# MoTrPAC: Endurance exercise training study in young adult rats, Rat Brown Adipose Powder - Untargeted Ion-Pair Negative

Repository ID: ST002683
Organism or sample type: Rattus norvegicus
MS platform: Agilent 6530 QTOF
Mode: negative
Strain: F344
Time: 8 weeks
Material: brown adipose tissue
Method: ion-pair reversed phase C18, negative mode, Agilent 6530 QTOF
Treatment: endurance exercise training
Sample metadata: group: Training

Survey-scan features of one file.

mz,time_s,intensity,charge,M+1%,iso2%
1047.880,639,3.6e3,1,35,-
1132.855,639,2.7e3,-,-,-
679.968,639,2.7e3,-,-,-
1151.970,639,2.5e3,1,53,-
1181.042,640,9.5e3,1,32,19
701.951,640,4.9e3,-,-,-
1159.060,640,4.1e3,1,44,31
1129.985,640,3.9e3,1,35,-
786.928,640,3.3e3,-,-,-
1173.950,640,2.9e3,-,-,-
1086.023,640,2.8e3,-,-,-
720.966,640,2.4e3,-,-,-
871.907,640,2.4e3,-,-,-
878.078,641,7.5e3,1,33,25
963.056,641,4.7e3,1,44,17
1048.034,641,2.9e3,1,43,-
1133.008,642,2.5e3,-,-,-
1146.041,643,4.1e3,1,48,-
1035.172,644,7.6e3,1,51,-
828.113,644,4.3e3,-,-,-
970.070,644,3.3e3,-,-,-
1057.155,644,3.0e3,-,-,-
495.102,645,1.2e4,2,40,-
1061.064,645,6.9e3,1,34,17
885.091,645,3.7e3,1,44,-
904.103,645,2.6e3,-,-,-
482.961,647,6.1e3,1,12,-
621.038,647,2.6e3,1,24,-
638.032,650,3.3e3,-,-,-
782.135,651,4.8e3,1,34,-
755.073,652,5.0e3,1,32,-
417.119,652,4.1e3,-,-,-
480.115,652,2.6e3,1,24,-
621.925,653,3.3e3,-,-,-
606.932,654,3.9e3,-,-,-
621.913,654,3.8e3,1,18,-
561.908,654,3.0e3,1,22,54
713.890,654,2.9e3,-,-,-
217.003,654,2.6e3,-,-,-
646.885,654,2.4e3,-,-,-
728.152,655,8.8e3,1,39,12
1034.966,655,7.9e3,1,27,16
1012.984,655,7.4e3,1,33,14
1056.947,655,6.0e3,1,28,16
634.930,655,5.9e3,1,18,-
766.066,655,5.2e3,1,29,15
624.905,655,4.5e3,-,-,-
521.007,655,4.2e3,-,-,-
1078.929,655,3.8e3,1,42,22
558.900,655,3.3e3,-,-,-
628.913,655,3.1e3,1,32,-
1100.910,655,2.8e3,1,39,-
719.908,656,5.7e3,1,18,-
697.924,656,3.1e3,1,19,-
549.951,656,2.7e3,1,16,-
804.885,657,4.0e3,-,-,-
889.862,657,3.1e3,-,-,-
750.132,657,2.5e3,1,20,-
885.112,658,8.4e3,1,39,25
907.094,658,2.4e3,1,59,29
652.047,659,9.5e3,1,18,-
674.029,659,3.0e3,-,-,-
462.192,665,4.4e3,1,28,-
143.992,665,2.5e3,-,-,-
316.921,667,3.8e3,-,-,-
772.178,668,2.4e3,1,29,-
141.017,669,2.7e3,-,-,-
115.921,672,1.0e4,-,-,-
194.989,672,1.0e4,-,-,-
161.913,672,5.1e3,-,-,-
395.149,673,8.2e3,1,19,12
741.809,673,5.2e3,-,-,-
826.787,673,4.3e3,-,-,-
379.297,673,2.7e3,1,20,-
133.923,673,2.7e3,-,-,-
178.977,673,2.7e3,-,-,-
63.993,674,6.1e3,-,-,-
116.928,674,4.7e3,-,-,-
241.010,674,4.1e3,-,-,-
459.193,674,3.6e3,-,-,-
996.742,674,3.0e3,-,-,-
99.926,674,2.9e3,-,-,-
800.145,674,8.0e3,1,30,13
571.854,674,5.9e3,-,-,-
401.898,674,5.2e3,-,-,-
656.831,674,4.5e3,-,-,-
911.764,674,3.6e3,-,-,-
128.950,674,3.2e3,-,-,-
822.127,674,2.8e3,1,78,-
112.986,674,2.5e3,-,-,-
1081.719,674,2.4e3,-,-,-
100.934,675,8.3e3,-,-,-
126.988,675,4.6e3,-,-,-
62.988,675,4.2e3,-,-,-
1042.221,675,2.4e3,1,37,-
131.944,676,5.9e3,-,-,-
1146.067,676,5.7e3,1,54,-
226.995,677,4.7e3,-,-,-
561.540,677,4.1e3,2,42,-
125.983,677,2.7e3,-,-,-
